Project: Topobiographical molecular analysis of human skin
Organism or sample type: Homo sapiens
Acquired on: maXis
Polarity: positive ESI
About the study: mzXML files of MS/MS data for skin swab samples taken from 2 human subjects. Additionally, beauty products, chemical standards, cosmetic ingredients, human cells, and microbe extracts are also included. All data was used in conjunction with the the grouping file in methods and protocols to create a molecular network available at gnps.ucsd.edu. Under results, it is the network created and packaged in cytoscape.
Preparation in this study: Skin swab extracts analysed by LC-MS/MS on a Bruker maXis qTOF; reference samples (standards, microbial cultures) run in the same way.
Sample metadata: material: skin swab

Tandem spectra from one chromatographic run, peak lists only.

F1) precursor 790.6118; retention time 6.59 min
# LARGE (30-100%)
773.560 774.565 221.140 271.264 353.226 265.168 177.114
# MEDIUM (5-30%)
641.479 111.117 355.284 427.170 190.121 133.087 775.569 783.445 191.123 788.558 309.185

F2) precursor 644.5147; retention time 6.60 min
# LARGE (30-100%)
627.468 133.085
# MEDIUM (5-30%)
628.469 177.113 642.483 459.278 221.139 265.164 257.250 641.482 629.471 134.094 365.134 561.400 539.424 131.071 178.116 175.096

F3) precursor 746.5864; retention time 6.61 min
# LARGE (30-100%)
729.534 731.546
# MEDIUM (5-30%)
730.527 315.288 177.113 221.135 359.307 133.086 547.621 353.217 272.824 641.492 124.080 165.079 309.190 409.880 441.269 702.168

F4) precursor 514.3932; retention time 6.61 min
# LARGE (30-100%)
506.366 505.860 508.340 512.415 133.086 506.867
# MEDIUM (5-30%)
508.842 414.761 417.235 496.398 177.112 415.262 406.245 102.066 320.755 225.148 315.280 254.146

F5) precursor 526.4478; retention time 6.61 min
# LARGE (30-100%)
509.403 133.088 327.200 510.408
# MEDIUM (5-30%)
177.111 243.151 315.284 265.162 328.205 494.813 494.306 309.189 221.138 271.265 428.763 426.221 507.369 509.348

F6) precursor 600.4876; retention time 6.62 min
# LARGE (30-100%)
583.440 584.446 177.111 133.086
# MEDIUM (5-30%)
257.246 598.456 415.256 518.367 265.165 221.136 517.368 301.275 597.460 585.451 161.115 261.112 258.249 178.112

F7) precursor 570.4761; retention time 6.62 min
# LARGE (30-100%)
553.431 554.434 371.226
# MEDIUM (5-30%)
177.112 133.087 265.167 315.286 271.261 372.228 555.436
# SMALL (0-5%)
309.186 316.289 272.265 221.138 327.201 227.235 283.178 183.209

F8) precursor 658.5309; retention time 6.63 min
# LARGE (30-100%)
641.481 561.395 642.484
# MEDIUM (5-30%)
562.401 459.280 315.292 133.086 643.488 543.389 177.113 127.148 265.164 597.458 135.099 371.226 189.046 233.068 564.418

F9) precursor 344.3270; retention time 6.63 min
# LARGE (30-100%)
163.076 105.033 106.086
# MEDIUM (5-30%)
164.078 283.261 326.301 106.037 107.091 287.148 319.204 98.984 315.185 259.110 264.158 342.264 162.877 165.074 239.242

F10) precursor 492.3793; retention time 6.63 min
# LARGE (30-100%)
483.849 484.350 486.327 484.852
# MEDIUM (5-30%)
392.748 486.829 384.233 489.321 395.228 393.243 320.749 133.086 327.198 489.368 415.261 490.317 485.348 463.249

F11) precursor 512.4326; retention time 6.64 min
# LARGE (30-100%)
495.389
# MEDIUM (5-30%)
496.394 177.113 133.086 327.201 257.246 221.139 301.274 497.395 265.163
# SMALL (0-5%)
328.204 213.223 505.865 509.399 407.338 406.251 309.192 239.148

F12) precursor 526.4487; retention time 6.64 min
# LARGE (30-100%)
509.404 327.202 510.408
# MEDIUM (5-30%)
133.087 177.112 271.262 221.138 315.292 328.204 511.404
# SMALL (0-5%)
465.378 265.165 134.088 309.188 239.146 272.266 222.143 127.147

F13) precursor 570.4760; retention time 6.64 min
# LARGE (30-100%)
553.431 371.227
# MEDIUM (5-30%)
554.434 221.139 133.086 177.111 265.161 372.229 555.443 271.263 183.212 315.290 353.216
# SMALL (0-5%)
309.196 105.071 243.150 283.176 373.230

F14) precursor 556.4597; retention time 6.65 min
# LARGE (30-100%)
539.413 133.086 372.232 177.112 371.223 221.139 458.786
# MEDIUM (5-30%)
257.249 553.426 301.273 540.417 163.072 554.448 222.141 459.800 309.190 207.057 271.267

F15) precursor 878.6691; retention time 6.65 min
# LARGE (30-100%)
861.613 133.085 862.616 177.108 863.624 412.267
# MEDIUM (5-30%)
876.538 485.286 617.944 679.402 315.292 462.278 638.625 796.549 575.931 127.151 617.400 221.134

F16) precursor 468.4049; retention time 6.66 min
# LARGE (30-100%)
451.362 133.085
# MEDIUM (5-30%)
283.176 177.112 452.366 257.248 301.274 362.222 221.137 284.176 265.163 169.194 453.369
# SMALL (0-5%)
239.149 362.722 199.124 407.339 240.153

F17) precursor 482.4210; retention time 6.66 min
# LARGE (30-100%)
465.379 283.176
# MEDIUM (5-30%)
466.381 177.112 133.085 284.179 271.260 315.290
# SMALL (0-5%)
467.380 265.163 221.139 195.123 183.212 227.237 134.089 377.326 239.150 240.152

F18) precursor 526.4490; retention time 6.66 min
# LARGE (30-100%)
509.404 327.201 510.408
# MEDIUM (5-30%)
133.086 177.111 221.139 315.289 328.206 271.263 265.166
# SMALL (0-5%)
144.080 239.149 329.203 309.189 283.174 425.224 511.411 377.312

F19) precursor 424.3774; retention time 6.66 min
# LARGE (30-100%)
407.337 239.149
# MEDIUM (5-30%)
408.339 133.085 257.248 177.112
# SMALL (0-5%)
221.141 301.273 151.097 213.221 409.344 169.196 422.348 240.154 318.196 134.087 170.199 195.125

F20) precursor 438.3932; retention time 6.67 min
# LARGE (30-100%)
421.352 239.149
# MEDIUM (5-30%)
422.355 133.084 177.112 240.152 271.260 423.360
# SMALL (0-5%)
183.209 221.138 227.236 155.098 151.094 340.220 398.167 125.132 309.190 127.148

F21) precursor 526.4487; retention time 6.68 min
# LARGE (30-100%)
509.404 327.202 510.408
# MEDIUM (5-30%)
177.113 315.291 271.263 133.086 221.139 511.414 183.211 328.204
# SMALL (0-5%)
239.148 316.291 283.173 505.795 266.172 127.151 195.120

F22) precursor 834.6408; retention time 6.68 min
# LARGE (30-100%)
817.591 737.501 818.588
# MEDIUM (5-30%)
738.504 315.286 831.472 133.086 739.504 177.114 309.188 441.269 819.593 221.140 609.658 729.534 635.386 371.230 132.076

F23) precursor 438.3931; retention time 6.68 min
# LARGE (30-100%)
421.352 239.149 133.085
# MEDIUM (5-30%)
422.354 177.110 315.286 240.153 183.211 151.095 340.212
# SMALL (0-5%)
221.138 241.160 227.237 377.318 113.131 378.334 423.354 199.126

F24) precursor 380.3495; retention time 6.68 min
# LARGE (30-100%)
363.311 195.124 133.086 364.313
# MEDIUM (5-30%)
177.112 196.124 197.127 363.254 111.114 257.251 213.223 214.228 378.326 151.098 133.013 189.048 119.000 183.214

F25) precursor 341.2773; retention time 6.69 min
# LARGE (30-100%)
163.075 105.034
# MEDIUM (5-30%)
135.114 164.085 133.085 104.938 107.088 273.172 302.143 145.017 339.106 98.975 253.108 301.138 307.265 251.233 333.233
# SMALL (0-5%)
151.150

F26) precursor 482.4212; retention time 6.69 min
# LARGE (30-100%)
465.379 283.175
# MEDIUM (5-30%)
466.382 133.086 177.112 315.288 284.178 467.386
# SMALL (0-5%)
221.138 271.263 183.212 265.162 239.149 377.321 227.236 195.123 113.133

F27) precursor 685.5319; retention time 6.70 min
# LARGE (30-100%)
177.112 133.085 503.308 315.290 221.137 265.167 271.262 641.487
# MEDIUM (5-30%)
183.212 199.121 175.095 117.090 371.234 504.313 127.148 219.123 459.278 683.442

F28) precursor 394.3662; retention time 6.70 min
# LARGE (30-100%)
195.122 377.325
# MEDIUM (5-30%)
378.328 133.085 151.097 177.113 196.127 127.147 271.266 312.255 379.324 111.117 183.208 107.071
# SMALL (0-5%)
333.303 113.133 234.169 225.130

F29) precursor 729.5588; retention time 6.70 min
# LARGE (30-100%)
177.112 133.086 547.331 353.216 265.165 161.118 309.190
# MEDIUM (5-30%)
183.207 726.467 271.265 219.124 134.090 239.153 315.290 465.368 548.339 411.193 397.246

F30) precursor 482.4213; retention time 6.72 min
# LARGE (30-100%)
465.378 283.176
# MEDIUM (5-30%)
466.381 177.113 284.179 133.086 221.137 239.150
# SMALL (0-5%)
467.391 183.211 271.264 265.164 127.146 384.240 178.115 315.291 111.115 285.178

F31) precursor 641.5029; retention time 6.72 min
# LARGE (30-100%)
341.173 337.104 325.198 133.086 315.290 459.281 177.112 221.138 326.203 338.106 265.163 183.209 460.286
# MEDIUM (5-30%)
309.188 327.205 161.118 271.262 117.091

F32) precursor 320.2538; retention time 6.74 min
# LARGE (30-100%)
145.086 201.148
# MEDIUM (5-30%)
318.206 303.216 146.091 219.157 318.706
# SMALL (0-5%)
202.151 229.141 173.080 247.156 191.095 266.134 159.121 238.094 105.036 304.216 230.077

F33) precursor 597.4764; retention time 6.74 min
# LARGE (30-100%)
133.086 415.254 177.111 221.137 183.212 271.264 315.289
# MEDIUM (5-30%)
416.252 227.237 265.163 509.405 99.118 372.237 178.115 219.124 117.090 283.180 353.212

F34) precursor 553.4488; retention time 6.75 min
# LARGE (30-100%)
371.228 177.112 133.086 221.137 271.262 183.210 315.289
# MEDIUM (5-30%)
227.237 372.228 283.177 316.295 161.118 265.166 134.089 327.201 551.350 272.266 284.183

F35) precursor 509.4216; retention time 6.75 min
# LARGE (30-100%)
327.202 133.085 177.113
# MEDIUM (5-30%)
328.200 239.147 271.262 183.212 283.177 315.289 465.375 309.196 265.163 134.091 422.367 184.216 227.223 329.207 377.321

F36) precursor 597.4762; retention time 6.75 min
# LARGE (30-100%)
415.255 133.085 177.113 221.137
# MEDIUM (5-30%)
315.289 183.210 353.210 283.171 175.099 553.430 265.167 271.260 509.405 416.255 117.091 219.121 371.228 178.115

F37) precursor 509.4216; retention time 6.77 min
# LARGE (30-100%)
327.201 177.112 133.086
# MEDIUM (5-30%)
328.208 183.210 315.292 221.140 271.266 195.119 127.150 265.167 178.115 283.176 506.331 239.150 348.258 465.369 222.136

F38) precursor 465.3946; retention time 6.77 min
# LARGE (30-100%)
283.175 177.112 133.086
# MEDIUM (5-30%)
284.177 271.262 239.148 195.123 134.088 272.264 127.146 315.290 285.182 183.212 227.241 141.166
# SMALL (0-5%)
221.135 196.125 463.263

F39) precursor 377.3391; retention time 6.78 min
# LARGE (30-100%)
195.123 133.086
# MEDIUM (5-30%)
151.096 196.128 197.126 134.088 177.110 113.131 183.208 315.291 163.052 358.179
# SMALL (0-5%)
127.149 157.106 166.998 238.988 83.120 356.206

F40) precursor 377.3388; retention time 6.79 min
# LARGE (30-100%)
195.123 133.085
# MEDIUM (5-30%)
177.111 151.095
# SMALL (0-5%)
113.133 183.210 196.125 271.263 227.238 107.068 127.148 178.120 375.258 166.090 311.258 99.119 193.066 107.084

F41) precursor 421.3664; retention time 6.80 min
# LARGE (30-100%)
239.149 133.086
# MEDIUM (5-30%)
177.113 240.152 195.123 221.141 183.210 151.096
# SMALL (0-5%)
127.148 378.326 259.153 377.322 271.264 227.236 129.016 201.144 348.733 139.005

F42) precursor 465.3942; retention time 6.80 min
# LARGE (30-100%)
283.176 133.086
# MEDIUM (5-30%)
177.111 284.178 195.120 221.137 183.212 400.326 239.151 127.149 141.164 134.087 399.325 271.260 285.176 272.271
# SMALL (0-5%)
243.157 425.225

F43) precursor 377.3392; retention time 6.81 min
# LARGE (30-100%)
195.123 133.086
# MEDIUM (5-30%)
177.111 196.122 151.095 107.072
# SMALL (0-5%)
127.148 183.211 113.130 291.161 141.160 150.091 149.130 199.023 271.260 169.016 179.924 235.204

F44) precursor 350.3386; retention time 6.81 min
# LARGE (30-100%)
151.097
# MEDIUM (5-30%)
333.301 133.086 152.099 127.146 107.072
# SMALL (0-5%)
141.165 113.133 183.213 271.269 334.304 153.104 230.146 341.236 214.018

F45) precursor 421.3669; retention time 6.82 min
# LARGE (30-100%)
239.150 133.086
# MEDIUM (5-30%)
177.112 240.152 151.097 195.124 139.003 377.329 196.123 127.148 183.213 221.137 315.289 107.073
# SMALL (0-5%)
369.184 113.131 222.018 307.126

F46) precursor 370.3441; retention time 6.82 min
# LARGE (30-100%)
106.085 309.278
# MEDIUM (5-30%)
107.090 335.294 354.375 206.071 368.423 352.325 296.248 176.989 225.163 237.255 230.149 367.331 252.031 353.317 368.330 310.286

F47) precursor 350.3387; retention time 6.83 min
# LARGE (30-100%)
151.097 333.301
# MEDIUM (5-30%)
133.086 334.304 152.101 183.213 127.150
# SMALL (0-5%)
142.163 107.071 335.309 342.722 271.268 341.193 121.102 134.088 210.147 234.187 114.137

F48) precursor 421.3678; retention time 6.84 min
# LARGE (30-100%)
239.149 133.086 177.113
# MEDIUM (5-30%)
151.095 240.152 195.124 113.133 315.281 166.095 274.185 305.209 305.911 290.290 393.203 142.163 145.103 184.210 284.130

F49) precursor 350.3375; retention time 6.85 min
# LARGE (30-100%)
151.097
# MEDIUM (5-30%)
333.298 133.086 152.100 334.304 107.069 183.213
# SMALL (0-5%)
332.269 271.266 139.154 307.143 175.069 328.154 114.136 274.083 277.073 330.720 141.164

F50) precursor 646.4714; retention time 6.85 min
# LARGE (30-100%)
466.393 484.398 628.441 467.394 138.092
# MEDIUM (5-30%)
630.451 629.446 126.095 337.100 315.123 468.397 589.330 163.146 275.194 363.212 163.073 223.154 291.195

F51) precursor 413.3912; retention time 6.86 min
# LARGE (30-100%)
395.367
# MEDIUM (5-30%)
411.238 396.370 159.115 283.245 131.084 411.357 241.196 135.118 173.131 203.178 201.166 105.069 215.181 163.149 117.071 133.102 149.134

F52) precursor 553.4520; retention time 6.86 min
# LARGE (30-100%)
371.226 133.087 177.112 183.211
# MEDIUM (5-30%)
315.288 271.264 365.220 221.141 131.069 134.092 265.160 316.289 227.238 272.270 327.204 178.118 315.319 509.406

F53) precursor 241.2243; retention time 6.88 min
# LARGE (30-100%)
205.194 167.145 135.116 149.133
# MEDIUM (5-30%)
153.125 223.205 121.101 206.198 139.111 125.098 107.086 111.080 95.084 123.115 181.158 111.113 163.148 154.130

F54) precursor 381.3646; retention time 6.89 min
# LARGE (30-100%)
145.100 159.116 255.212 133.101 147.116 187.150 119.087 199.150 185.132 117.072 213.162 283.233 141.071 241.192 123.114 131.085 105.069 129.070

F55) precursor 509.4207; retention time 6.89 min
# LARGE (30-100%)
327.202 133.085 177.112 239.148
# MEDIUM (5-30%)
221.137 183.211 283.178 328.205 315.288 195.126 465.380 134.091 316.298 227.240 284.174 113.131 271.264 289.224

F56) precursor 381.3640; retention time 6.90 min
# LARGE (30-100%)
173.132 261.261 159.116 145.101 133.098 241.196 147.116 255.212 108.088 199.145 213.163 160.119 275.273 297.262 174.130 185.134 287.273 135.112

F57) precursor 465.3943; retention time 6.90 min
# LARGE (30-100%)
283.176 133.086 177.112
# MEDIUM (5-30%)
284.179 239.149 183.211 271.263 221.135 421.357 315.291 127.150 227.237 427.313 285.180
# SMALL (0-5%)
181.088 347.698 141.166 301.169

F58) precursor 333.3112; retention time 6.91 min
# LARGE (30-100%)
149.059 151.096 105.033
# MEDIUM (5-30%)
150.063 107.070 133.086 204.129 275.117 311.676 197.014 113.136 285.170 331.168 324.053 331.309 152.097 164.995 284.298

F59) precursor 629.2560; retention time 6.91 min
# LARGE (30-100%)
262.108 105.032 239.151 261.110 164.081 397.183 327.272 189.021 325.198 213.146 497.410 174.133 191.101 293.217 336.136 626.287 131.093 189.122

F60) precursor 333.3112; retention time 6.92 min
# LARGE (30-100%)
149.059 151.096
# MEDIUM (5-30%)
105.033 150.060 113.131 133.086 152.102 153.097
# SMALL (0-5%)
91.059 127.149 107.068 235.171 135.126 187.115 213.158 315.125 102.052 121.100

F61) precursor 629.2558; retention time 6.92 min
# LARGE (30-100%)
261.100 296.197 337.106 163.078 427.351 134.104 299.271 119.089 141.164 627.473 173.127 189.092 199.160 201.156 598.463 614.434 626.309 95.087

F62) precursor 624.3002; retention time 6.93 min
# LARGE (30-100%)
163.076 105.034 221.116
# MEDIUM (5-30%)
337.106 369.132 427.353 164.079 445.361 427.174 311.254 621.439 159.123 370.137 255.233 428.360 105.075 311.195 338.128

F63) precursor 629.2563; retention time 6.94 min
# LARGE (30-100%)
105.034 446.366 163.075 261.110 337.106 255.231 427.356 145.101 325.196 164.078 409.129 338.107 243.122 315.122 349.198 205.074 221.124 445.364

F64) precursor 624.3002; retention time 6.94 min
# LARGE (30-100%)
163.076 105.032
# MEDIUM (5-30%)
221.118 445.364 337.106 164.079 369.132 621.444 311.251 427.358 255.232 428.362 256.235 622.451 427.171 141.114 106.036
# SMALL (0-5%)
338.116

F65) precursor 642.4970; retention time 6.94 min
# LARGE (30-100%)
255.233
# MEDIUM (5-30%)
625.457 256.236 626.452 133.086 365.135 177.114 337.109
# SMALL (0-5%)
171.119 627.449 109.100 221.143 175.098 463.383 333.212 459.271 265.161 213.123

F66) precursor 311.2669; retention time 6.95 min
# LARGE (30-100%)
285.177 97.099 309.134 191.181 211.169 273.228 135.117 149.049 126.001 270.226 161.093 291.287 233.196 275.266 255.234

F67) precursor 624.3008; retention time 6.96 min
# LARGE (30-100%)
163.075
# MEDIUM (5-30%)
105.033 221.118 164.077 369.136 337.102 427.174 255.233
# SMALL (0-5%)
427.355 106.040 621.450 445.369 435.326 621.387 311.253 622.420 620.430 133.087

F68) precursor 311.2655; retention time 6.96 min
# LARGE (30-100%)
211.973 216.027 221.189 133.100 135.040 95.081 191.137 233.221 274.126 293.251 94.895 150.984 149.055 293.282 279.239 167.080 237.221 280.060

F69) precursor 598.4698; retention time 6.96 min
# LARGE (30-100%)
255.231 581.425
# MEDIUM (5-30%)
256.233 582.432 133.086 387.314 271.261 265.165
# SMALL (0-5%)
353.215 198.023 309.182 177.114 315.291 299.252 596.699 252.154 227.104 548.533

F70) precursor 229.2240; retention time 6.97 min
# LARGE (30-100%)
103.075 95.086 117.090 123.116 89.059 187.170 159.141 131.108 111.114
# MEDIUM (5-30%)
173.150 191.179 121.100 192.181 199.138 147.122 163.149 167.145 126.100

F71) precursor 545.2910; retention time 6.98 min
# LARGE (30-100%)
142.939 397.296 543.363 491.370 273.181 441.318 465.319 442.327 425.328 229.156 281.246 333.239 526.397 507.536 350.164 356.277 428.758 152.043

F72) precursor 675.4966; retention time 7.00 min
# LARGE (30-100%)
365.136 337.105
# MEDIUM (5-30%)
338.106 667.455 133.085 672.466 343.154 672.526 289.170 146.099 243.103 338.151 351.285 373.780 666.963 469.178 673.420 335.175

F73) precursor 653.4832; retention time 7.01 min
# LARGE (30-100%)
337.105
# MEDIUM (5-30%)
338.108 365.134 644.940 645.449 311.297 366.137 633.399 645.950 133.088
# SMALL (0-5%)
334.243 339.213 615.440 168.118 269.197 647.402 651.409 213.109

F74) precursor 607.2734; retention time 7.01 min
# LARGE (30-100%)
163.077 105.034 221.118
# MEDIUM (5-30%)
164.080 365.138 427.175 267.159 604.388 605.365 177.120 199.151 445.368 349.250 371.796 432.731 350.276 123.118 304.137
